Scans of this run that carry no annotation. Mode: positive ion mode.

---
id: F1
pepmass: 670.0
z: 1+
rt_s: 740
mz_array: [496.8, 173.5, 495.8, 497.8, 173.5, 415.6, 416.6, 97.1, 481.8, 125.2, 312.6, 313.6, 107.2, 527.8, 327.6, 124.8, 617.7, 637.6, 311.6, 399.1, 302.6, 442.9]
intensity_array: [999, 556, 479, 259, 232, 195, 180, 151, 107, 102, 100, 89, 86, 85, 85, 82, 80, 80, 79, 78, 77, 77]

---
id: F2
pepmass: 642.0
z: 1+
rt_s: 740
mz_array: [642.0, 497.8, 495.8, 173.5, 387.5, 173.5, 168.2, 313.6, 496.8, 642.2, 81.2, 311.6, 121.2, 109.2, 95.2, 291.4, 386.5, 168.6, 138.5, 167.3, 312.9, 213.2]
intensity_array: [999, 197, 163, 89, 61, 55, 55, 46, 45, 33, 24, 22, 19, 17, 17, 17, 17, 15, 15, 15, 14, 14]

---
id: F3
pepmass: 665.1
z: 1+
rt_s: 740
mz_array: [469.8, 312.6, 311.6, 231.4, 468.8, 313.6, 213.3, 214.3, 495.8, 232.4, 467.8, 175.3, 83.2, 215.3, 470.8, 233.4, 157.2, 173.5, 121.2, 527.8, 146.8, 95.2]
intensity_array: [999, 687, 588, 563, 481, 406, 331, 309, 262, 259, 234, 187, 157, 152, 144, 137, 134, 119, 98, 77, 76, 74]

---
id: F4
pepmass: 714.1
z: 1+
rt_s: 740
mz_array: [714.1, 511.8, 443.6, 173.5, 512.8, 714.3, 469.7, 444.6, 243.3, 313.6, 551.9, 314.6, 225.3, 502.4, 83.9, 575.3, 202.1, 296.9, 124.1, 205.0, 136.1, 127.9]
intensity_array: [999, 148, 78, 52, 39, 20, 16, 15, 13, 12, 11, 11, 10, 8, 8, 7, 7, 7, 7, 7, 6, 6]

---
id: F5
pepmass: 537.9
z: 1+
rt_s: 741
mz_array: [537.9, 282.6, 281.6, 538.1, 299.6, 173.5, 173.5, 293.5, 283.6, 349.6]
intensity_array: [999, 987, 376, 346, 327, 140, 56, 52, 46, 42]

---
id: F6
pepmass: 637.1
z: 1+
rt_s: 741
mz_array: [311.6, 439.8, 203.3, 440.8, 312.6, 313.6, 83.2, 111.2, 129.2, 237.5, 95.2, 146.8, 173.5, 81.2, 121.2, 123.2, 219.4, 146.9, 537.1, 380.5, 128.5, 435.9]
intensity_array: [999, 866, 430, 296, 260, 190, 156, 153, 135, 125, 92, 85, 80, 72, 67, 62, 61, 60, 58, 57, 55, 54]

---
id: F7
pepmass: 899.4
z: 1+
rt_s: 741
mz_array: [313.6, 539.9, 540.9, 301.5, 314.6, 245.4, 302.5, 227.4, 163.3, 121.2, 246.4, 139.2]
intensity_array: [999, 708, 615, 484, 401, 293, 136, 87, 56, 56, 55, 41]

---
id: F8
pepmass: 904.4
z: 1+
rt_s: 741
mz_array: [904.4, 660.0, 661.0, 647.9, 497.8, 743.2, 173.5, 648.9, 742.2, 173.5, 100.6, 485.7, 313.6, 267.4, 405.5, 100.6, 847.3, 100.5, 347.4, 100.5, 846.3, 268.4]
intensity_array: [999, 215, 168, 72, 64, 59, 50, 47, 46, 45, 39, 34, 33, 32, 29, 26, 25, 22, 20, 17, 13, 13]

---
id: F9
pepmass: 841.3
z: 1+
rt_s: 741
mz_array: [481.8, 482.8, 243.4, 313.6, 311.6, 245.4, 123.2, 312.6, 314.6, 187.3, 841.4, 244.4, 151.2, 499.9, 500.9, 141.2]
intensity_array: [999, 633, 334, 323, 306, 139, 133, 110, 110, 94, 70, 65, 53, 53, 47, 42]

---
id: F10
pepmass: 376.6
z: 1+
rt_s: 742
mz_array: [203.3, 125.2, 97.2, 185.3, 345.6, 135.2, 153.2, 107.2, 173.5, 157.3, 83.2, 189.3, 204.3, 359.6, 171.3, 173.5]
intensity_array: [999, 463, 245, 239, 211, 115, 114, 98, 97, 86, 83, 81, 76, 54, 43, 42]

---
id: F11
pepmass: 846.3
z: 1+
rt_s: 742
mz_array: [846.3, 660.0, 620.1, 661.0, 621.1, 658.0, 619.1, 685.1, 684.1, 497.8, 313.6, 405.5, 659.0, 94.1, 589.8, 347.4, 495.8, 311.6, 591.8, 94.0, 94.1, 94.0]
intensity_array: [999, 170, 139, 86, 61, 59, 58, 50, 47, 39, 37, 34, 31, 28, 27, 26, 25, 24, 24, 24, 21, 20]

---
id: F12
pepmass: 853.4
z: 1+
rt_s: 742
mz_array: [311.6, 475.8, 493.9, 494.9, 476.9, 312.6, 173.5, 239.4, 313.6, 309.5, 401.7, 165.3, 259.4, 402.7, 494.8, 493.8, 95.2, 147.3, 260.4, 121.2, 511.8, 853.4]
intensity_array: [999, 637, 498, 466, 459, 294, 232, 201, 178, 126, 118, 101, 99, 91, 76, 72, 69, 69, 64, 60, 58, 57]

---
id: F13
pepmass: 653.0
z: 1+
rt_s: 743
mz_array: [391.6, 285.5, 455.8, 245.4, 227.4, 263.5, 617.9, 245.5, 392.7, 456.8, 109.2, 286.5, 171.3, 81.2, 355.6, 125.2, 337.6, 373.6, 95.2, 97.2, 146.9, 146.8]
intensity_array: [999, 631, 521, 489, 416, 384, 332, 302, 254, 214, 148, 122, 122, 121, 121, 115, 105, 103, 97, 95, 93, 88]

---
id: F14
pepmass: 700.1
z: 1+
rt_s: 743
mz_array: [700.1, 173.5, 429.6, 511.8, 313.6, 439.8, 700.2, 324.2, 700.2, 95.1, 83.2, 163.3, 114.3, 215.8, 183.5, 110.4, 109.2, 299.4, 138.1, 235.8, 132.0, 161.6]
intensity_array: [999, 352, 102, 80, 56, 40, 36, 34, 33, 32, 31, 31, 30, 30, 30, 29, 29, 29, 29, 28, 28, 28]

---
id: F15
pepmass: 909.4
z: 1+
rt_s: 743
mz_array: [551.9, 311.6, 313.6, 173.5, 173.5, 315.5, 518.9, 312.6, 313.5, 519.9, 537.9, 517.9, 225.3, 550.9, 281.4, 227.4, 536.9, 181.3, 535.9, 239.4, 163.3, 809.7]
intensity_array: [999, 761, 326, 249, 247, 223, 212, 198, 187, 140, 111, 108, 96, 89, 79, 74, 67, 54, 52, 50, 49, 48]

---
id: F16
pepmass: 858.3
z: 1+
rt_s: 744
mz_array: [858.3, 313.6, 173.5, 483.8, 498.9, 314.6, 259.4, 227.4, 245.4, 823.3, 497.9, 822.3, 659.0, 260.4, 315.6, 603.9, 173.6, 311.6, 658.0, 633.1, 499.9, 294.7]
intensity_array: [999, 963, 654, 566, 526, 432, 393, 375, 254, 239, 225, 207, 196, 172, 119, 112, 111, 107, 102, 101, 99, 90]

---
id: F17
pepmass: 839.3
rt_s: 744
mz_array: [311.6, 173.5, 243.4, 479.9, 480.9, 312.6, 839.3, 495.8, 367.6, 585.9, 313.6, 187.3, 123.2, 244.4, 660.1, 93.4, 511.8, 288.8, 364.6, 93.4, 810.4, 251.5]
intensity_array: [999, 753, 516, 513, 340, 318, 274, 242, 179, 153, 140, 137, 113, 78, 76, 64, 64, 62, 60, 58, 58, 58]

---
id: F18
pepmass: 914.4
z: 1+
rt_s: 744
mz_array: [914.4, 173.5, 173.5, 313.6, 658.0, 753.2, 689.2, 659.0, 688.2, 659.9, 554.0, 339.9, 109.2, 348.8, 247.4, 443.8, 211.5, 493.6, 360.6, 129.3, 228.9, 178.4]
intensity_array: [999, 555, 499, 474, 226, 185, 152, 148, 136, 124, 106, 105, 105, 104, 103, 99, 94, 89, 85, 82, 81, 80]

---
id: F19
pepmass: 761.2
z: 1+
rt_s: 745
mz_array: [534.9, 536.0, 204.3, 313.6, 296.5, 761.2, 173.5, 173.5, 222.4, 297.5, 314.6, 278.5, 205.3, 245.4]
intensity_array: [999, 396, 391, 202, 196, 173, 136, 81, 75, 52, 46, 44, 43, 41]

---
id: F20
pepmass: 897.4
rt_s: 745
mz_array: [313.6, 538.9, 537.9, 519.9, 299.4, 281.4, 314.6, 173.5, 520.9, 225.3, 300.4, 207.3, 189.3, 161.3, 282.4, 539.9, 133.2, 173.5, 897.4, 179.3, 173.5, 171.2]
intensity_array: [999, 637, 529, 397, 385, 359, 352, 338, 271, 186, 129, 113, 112, 97, 84, 82, 73, 72, 67, 54, 51, 50]

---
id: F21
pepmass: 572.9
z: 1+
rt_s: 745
mz_array: [262.4, 572.9, 263.4, 220.3, 89.1, 218.3, 276.4, 133.2, 234.4, 176.3, 173.5, 572.9, 311.6]
intensity_array: [999, 837, 141, 100, 81, 79, 70, 62, 55, 54, 46, 41, 41]

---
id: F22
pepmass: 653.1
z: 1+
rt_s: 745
mz_array: [285.5, 455.8, 245.4, 227.4, 456.8, 286.5, 189.3, 173.5, 125.2, 97.2, 246.4, 228.4, 391.6, 95.2, 171.3, 313.6, 263.5]
intensity_array: [999, 941, 829, 587, 297, 214, 202, 169, 163, 103, 83, 80, 75, 56, 44, 40, 40]

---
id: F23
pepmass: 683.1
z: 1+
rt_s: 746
mz_array: [683.1, 313.6, 496.8, 173.5, 314.6, 485.8, 485.8, 495.8, 137.2, 155.2, 247.4, 235.3, 81.2, 95.2, 229.3, 209.3, 173.3, 497.8, 325.6, 486.8, 184.3, 331.6]
intensity_array: [999, 602, 140, 135, 113, 104, 82, 74, 69, 47, 46, 41, 39, 37, 36, 33, 32, 30, 29, 27, 26, 25]

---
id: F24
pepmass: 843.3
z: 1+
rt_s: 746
mz_array: [483.8, 313.6, 245.4, 227.4, 484.9, 314.6, 189.3, 246.4, 228.4, 125.2, 97.2, 171.3]
intensity_array: [999, 942, 864, 669, 655, 326, 231, 168, 119, 111, 61, 55]

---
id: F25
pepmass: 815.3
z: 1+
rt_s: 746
mz_array: [455.8, 313.6, 456.8, 217.4, 314.6, 239.5, 125.2, 218.4, 97.2, 473.9]
intensity_array: [999, 768, 511, 453, 221, 82, 78, 78, 49, 42]

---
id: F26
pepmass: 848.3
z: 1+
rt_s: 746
mz_array: [848.3, 660.0, 661.0, 591.8, 686.1, 687.1, 497.8, 429.6, 592.8, 347.4, 94.4, 498.8, 405.5, 94.4, 313.6, 94.3, 94.3, 365.5]
intensity_array: [999, 197, 131, 81, 67, 49, 48, 36, 35, 25, 24, 23, 23, 22, 18, 17, 16, 12]

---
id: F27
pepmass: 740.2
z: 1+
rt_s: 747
mz_array: [740.2, 495.8, 267.4, 485.7, 496.8, 173.5, 486.7, 311.6, 577.9]
intensity_array: [999, 159, 61, 60, 53, 17, 13, 12, 7]

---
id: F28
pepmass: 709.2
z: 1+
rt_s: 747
mz_array: [511.9, 259.4, 512.9, 327.6, 311.6, 309.5, 245.4, 173.5, 227.4, 151.2, 709.1, 479.8, 328.6, 235.4, 125.2, 81.2, 189.3, 97.2, 203.3, 95.2, 495.8, 497.8]
intensity_array: [999, 588, 419, 411, 315, 251, 234, 212, 171, 153, 146, 141, 136, 130, 120, 112, 104, 102, 102, 101, 80, 67]

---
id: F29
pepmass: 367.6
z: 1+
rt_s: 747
mz_array: [217.4, 367.6, 95.2, 235.4, 81.2, 69.1, 335.5, 109.2, 299.5, 133.2, 83.2, 97.2, 135.3, 121.2, 123.2, 67.1, 327.4, 65.1]
intensity_array: [999, 732, 649, 649, 579, 527, 465, 407, 380, 364, 360, 355, 293, 277, 272, 267, 110, 47]

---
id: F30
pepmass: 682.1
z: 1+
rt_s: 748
mz_array: [682.1, 495.8, 496.8, 209.3, 427.6, 173.5, 519.8]
intensity_array: [999, 179, 50, 43, 31, 10, 10]

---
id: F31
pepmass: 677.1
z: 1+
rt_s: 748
mz_array: [479.8, 243.4, 311.6, 480.8, 123.2, 187.3, 482.9, 141.2, 501.0, 312.6, 151.2, 95.2, 169.3, 81.2, 483.9, 244.4, 173.5]
intensity_array: [999, 461, 410, 325, 209, 137, 135, 78, 76, 75, 72, 65, 57, 56, 50, 48, 41]

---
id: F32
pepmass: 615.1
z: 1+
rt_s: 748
mz_array: [227.4, 89.1, 133.2, 415.7, 228.4, 177.3, 569.8, 615.1, 598.0, 416.7]
intensity_array: [999, 389, 355, 274, 127, 113, 88, 60, 60, 60]

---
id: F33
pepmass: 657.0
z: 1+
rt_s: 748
mz_array: [657.1, 497.8, 173.5, 182.3, 498.8, 400.6, 313.6, 494.8, 516.8, 515.8]
intensity_array: [999, 176, 45, 44, 39, 33, 18, 16, 15, 8]

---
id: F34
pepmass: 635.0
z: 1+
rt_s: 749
mz_array: [454.8, 313.6, 142.2, 455.8, 125.2, 173.5, 216.3, 314.6, 143.2, 124.2, 114.2, 436.8]
intensity_array: [999, 751, 388, 319, 249, 153, 130, 129, 80, 45, 44, 44]

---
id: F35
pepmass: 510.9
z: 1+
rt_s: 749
mz_array: [313.6, 331.6, 314.6, 239.5, 95.2, 332.6, 109.2, 71.2, 83.2, 81.2, 240.5, 85.2, 123.2]
intensity_array: [999, 304, 254, 220, 100, 97, 65, 56, 52, 49, 45, 43, 41]

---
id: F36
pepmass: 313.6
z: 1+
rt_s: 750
mz_array: [313.6, 71.2, 85.2, 95.2, 81.2, 109.2, 83.2, 67.1, 239.5, 97.2, 69.1, 173.5, 298.6, 123.2, 257.5, 137.3, 313.7, 122.0]
intensity_array: [999, 238, 142, 142, 96, 84, 73, 53, 45, 44, 43, 42, 34, 29, 27, 20, 17, 10]

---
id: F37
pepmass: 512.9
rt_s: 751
mz_array: [327.5, 89.1, 133.2, 315.6, 177.3, 173.5, 512.9, 328.5, 314.6, 313.6, 283.5, 477.8, 333.6, 513.0, 495.9, 512.8, 134.2, 95.2, 109.2, 240.5, 239.5, 496.9]
intensity_array: [999, 874, 817, 277, 223, 198, 193, 181, 173, 173, 116, 111, 94, 79, 75, 69, 66, 61, 61, 60, 57, 42]

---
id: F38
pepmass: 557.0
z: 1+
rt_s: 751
mz_array: [89.1, 133.2, 371.6, 515.8, 279.4, 177.3, 557.0, 372.6, 516.8, 327.5, 556.9, 521.9, 540.0, 283.5, 87.1, 183.3, 151.3, 95.2, 173.5, 134.2, 155.3, 209.4]
intensity_array: [999, 867, 842, 406, 374, 249, 215, 210, 107, 96, 95, 82, 76, 73, 73, 62, 58, 55, 50, 50, 46, 46]

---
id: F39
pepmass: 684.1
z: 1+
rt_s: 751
mz_array: [684.1, 495.8, 429.6, 496.8, 311.6, 430.6, 211.3, 173.5, 521.9, 683.9, 97.1, 91.1]
intensity_array: [999, 154, 62, 46, 18, 12, 12, 11, 8, 7, 7, 7]

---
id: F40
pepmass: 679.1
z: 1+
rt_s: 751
mz_array: [482.8, 245.4, 312.6, 311.6, 227.4, 246.4, 228.4, 481.8, 313.6, 483.8, 189.3, 125.2, 171.3, 97.2, 172.3, 190.3, 126.2, 483.8, 245.3, 247.4]
intensity_array: [999, 679, 659, 588, 558, 393, 329, 276, 223, 190, 162, 152, 148, 98, 57, 53, 50, 49, 46, 44]

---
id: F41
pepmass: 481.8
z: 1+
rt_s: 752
mz_array: [481.8, 227.4, 283.5, 125.2, 189.3, 97.2, 89.1, 133.2, 81.2, 109.2, 227.4, 83.2, 95.2, 121.2, 69.1, 177.3, 107.2, 465.8, 481.8, 465.8]
intensity_array: [999, 892, 442, 334, 266, 249, 232, 219, 150, 128, 126, 117, 89, 86, 83, 83, 75, 74, 45, 36]

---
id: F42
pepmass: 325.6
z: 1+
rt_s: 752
mz_array: [293.5, 247.5, 111.2, 275.5, 325.6, 79.1, 229.4, 153.3, 209.4, 67.1, 173.5, 69.1, 107.2, 125.2, 93.2, 121.2, 85.1, 262.2]
intensity_array: [999, 983, 588, 502, 342, 300, 291, 280, 253, 185, 178, 172, 163, 154, 142, 141, 80, 43]

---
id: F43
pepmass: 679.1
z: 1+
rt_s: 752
mz_array: [313.6, 483.8, 245.4, 312.6, 311.6, 227.4, 246.4, 482.8, 483.8, 314.6, 245.3, 228.4, 481.8, 247.4, 125.2, 484.8, 189.3, 184.3, 229.4, 153.2, 97.2, 484.8]
intensity_array: [999, 460, 376, 371, 305, 298, 272, 239, 225, 215, 215, 213, 146, 138, 116, 104, 101, 99, 97, 88, 76, 53]

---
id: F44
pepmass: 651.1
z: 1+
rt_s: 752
mz_array: [453.8, 311.6, 217.4, 454.8, 312.6, 125.2, 97.2, 237.5, 379.7, 173.5, 218.4, 135.3, 219.4, 81.2, 107.2]
intensity_array: [999, 773, 505, 314, 145, 109, 87, 87, 54, 52, 48, 47, 42, 42, 41]

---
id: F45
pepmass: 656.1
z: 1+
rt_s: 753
mz_array: [656.1, 495.8, 401.6, 496.8, 173.5, 311.6, 402.6, 97.1, 85.1]
intensity_array: [999, 147, 79, 44, 25, 18, 10, 9, 6]

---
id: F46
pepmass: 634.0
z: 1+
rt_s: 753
mz_array: [311.6, 453.8, 217.4, 454.8, 312.6, 125.2, 237.5, 97.2, 81.2, 437.8, 618.0, 634.0, 89.1, 219.4, 95.2, 83.2, 107.2, 121.2, 143.2, 133.2, 109.2, 379.7]
intensity_array: [999, 743, 493, 229, 160, 156, 126, 111, 93, 87, 83, 67, 65, 63, 60, 56, 55, 54, 53, 51, 49, 44]

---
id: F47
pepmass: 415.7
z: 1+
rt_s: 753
mz_array: [137.2, 415.7]
intensity_array: [999, 435]

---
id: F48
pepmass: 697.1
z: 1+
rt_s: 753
mz_array: [313.6, 499.9, 500.9, 261.4, 243.4, 314.6, 151.2, 123.2, 495.8, 173.5, 187.3, 481.8, 225.3, 697.1, 169.3, 95.2, 81.2, 141.2]
intensity_array: [999, 886, 343, 285, 280, 257, 239, 165, 104, 102, 100, 86, 85, 85, 78, 64, 54, 45]

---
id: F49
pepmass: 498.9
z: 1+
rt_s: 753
mz_array: [89.1, 481.9, 133.2, 482.9, 327.5, 498.9, 177.3, 85.2, 71.2, 311.6, 243.5, 245.4, 283.5, 227.4, 95.2, 97.2, 87.1, 287.5, 73.1]
intensity_array: [999, 731, 645, 269, 249, 221, 212, 188, 146, 130, 121, 99, 93, 86, 85, 80, 77, 72, 64]

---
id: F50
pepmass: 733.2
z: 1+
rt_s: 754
mz_array: [311.6, 299.4, 535.9, 536.9, 312.6, 133.2, 89.1, 547.9, 300.5, 733.3, 133.2, 225.3, 313.6, 161.3, 177.3, 173.5, 281.4, 179.3, 121.2, 95.2, 548.9, 733.2]
intensity_array: [999, 784, 780, 372, 241, 219, 203, 178, 169, 136, 90, 88, 82, 75, 73, 68, 65, 59, 57, 51, 46, 45]

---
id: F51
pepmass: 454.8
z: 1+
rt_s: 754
mz_array: [437.8, 89.1, 133.2, 283.5, 85.2, 177.3, 438.8, 71.2, 239.4, 243.5, 173.5, 130.2, 454.8, 73.1, 287.5, 97.2, 83.2, 195.3]
intensity_array: [999, 950, 618, 309, 241, 215, 201, 166, 128, 117, 110, 97, 95, 62, 57, 51, 48, 43]

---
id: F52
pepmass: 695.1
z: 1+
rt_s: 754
mz_array: [313.6, 497.8, 241.3, 498.8, 167.2, 314.6, 259.4, 173.5, 355.6, 139.2, 185.3, 695.3, 495.8, 137.2, 125.2, 239.5, 242.4]
intensity_array: [999, 624, 227, 221, 209, 208, 206, 121, 101, 98, 81, 77, 71, 57, 55, 46, 41]

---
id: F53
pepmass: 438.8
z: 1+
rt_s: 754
mz_array: [227.4, 239.4, 89.1, 133.2, 228.4, 438.7, 240.4, 151.2, 421.8, 221.3, 177.3, 71.2]
intensity_array: [999, 930, 481, 399, 150, 142, 71, 53, 47, 46, 44, 41]

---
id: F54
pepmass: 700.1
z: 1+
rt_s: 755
mz_array: [700.1, 497.8, 173.5, 313.6, 498.8, 225.3, 173.5, 700.2, 483.8, 666.1, 537.9, 441.0, 440.2, 83.2, 393.1, 642.6, 86.8, 167.6, 338.7, 123.1, 115.1, 345.6]
intensity_array: [999, 237, 135, 64, 59, 52, 46, 38, 25, 23, 22, 18, 18, 17, 17, 17, 17, 16, 16, 16, 16, 16]

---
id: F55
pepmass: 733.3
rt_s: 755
mz_array: [89.1, 133.2, 547.9, 733.3, 311.6, 299.4, 535.9, 177.3, 548.9, 173.5, 536.9, 312.6, 300.5, 87.1, 221.4, 313.6, 555.0, 309.5, 131.2, 733.2, 225.3, 503.8]
intensity_array: [999, 861, 508, 446, 338, 310, 273, 240, 227, 211, 162, 118, 81, 78, 59, 57, 47, 46, 43, 43, 42, 40]

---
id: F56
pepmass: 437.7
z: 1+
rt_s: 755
mz_array: [437.7, 239.4, 227.4, 89.1, 133.2, 159.2, 177.3, 221.3, 179.3, 337.5, 421.8, 215.3, 71.2, 173.5, 151.2, 146.8, 146.9, 146.9, 95.2, 195.3, 87.1, 125.2]
intensity_array: [999, 467, 464, 232, 195, 88, 53, 45, 41, 40, 31, 30, 28, 27, 27, 22, 22, 22, 22, 21, 21, 21]

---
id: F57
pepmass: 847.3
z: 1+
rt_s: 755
mz_array: [621.1, 622.1, 290.5, 382.6, 313.6, 847.3, 308.5, 291.5, 383.6, 364.6, 590.9]
intensity_array: [999, 919, 342, 218, 147, 118, 109, 81, 59, 50, 45]

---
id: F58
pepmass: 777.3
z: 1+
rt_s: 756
mz_array: [133.2, 591.9, 89.1, 777.3, 177.3, 592.9, 313.6, 173.5, 173.5, 87.1, 221.4, 671.1, 397.6, 314.6, 309.5, 719.9, 309.5, 265.4, 130.2, 131.2, 326.8, 580.0]
intensity_array: [999, 844, 817, 789, 397, 254, 246, 197, 150, 111, 84, 72, 67, 61, 60, 57, 56, 53, 53, 53, 52, 51]

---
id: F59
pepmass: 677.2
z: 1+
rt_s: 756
mz_array: [284.6, 460.8, 677.2, 482.9, 501.0, 461.8, 266.5, 285.6, 483.9, 326.6, 502.0, 442.8, 173.5, 254.5, 367.7, 95.2, 81.2, 141.2, 236.3, 240.5, 158.2, 109.2]
intensity_array: [999, 888, 696, 350, 251, 233, 217, 183, 104, 100, 94, 86, 84, 83, 80, 78, 69, 68, 66, 54, 51, 44]

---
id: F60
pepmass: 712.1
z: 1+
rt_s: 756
mz_array: [443.6, 511.8, 173.5, 313.6, 495.8, 512.8, 444.6, 453.8, 81.2, 656.1, 497.8, 173.5, 243.3, 539.0, 109.2, 538.0, 521.0, 678.1, 245.4, 97.3, 97.2, 95.2]
intensity_array: [999, 707, 545, 395, 381, 304, 274, 210, 169, 163, 160, 159, 145, 116, 115, 113, 112, 108, 104, 91, 89, 87]

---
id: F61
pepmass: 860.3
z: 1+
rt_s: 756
mz_array: [860.3, 658.0, 659.0, 605.8, 698.1, 495.8, 699.1, 173.5, 606.8, 405.5, 95.7, 443.6, 347.4, 496.8, 824.3, 95.7, 95.6, 311.6, 825.3, 313.6, 225.3, 365.5]
intensity_array: [999, 215, 156, 79, 55, 50, 47, 37, 37, 33, 30, 28, 28, 25, 20, 20, 20, 16, 15, 14, 14, 14]

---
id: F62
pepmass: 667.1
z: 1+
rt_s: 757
mz_array: [313.6, 314.6, 475.8, 469.8, 476.8, 173.5, 97.2]
intensity_array: [999, 199, 166, 101, 55, 48, 44]

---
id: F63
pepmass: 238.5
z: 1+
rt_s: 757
mz_array: [238.5, 138.3, 121.2, 100.2, 93.2, 82.1, 95.2]
intensity_array: [999, 788, 234, 157, 54, 49, 37]

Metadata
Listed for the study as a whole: Synechococcus, environmental samples
Instrument: Orbitrap ID-X
Extract: PPL solid-phase extraction
Method: Orbitrap ID-X, positive mode, MS2
Material: algal extract
Dataset: DOM Interlab-LCMS 2021 - lab13
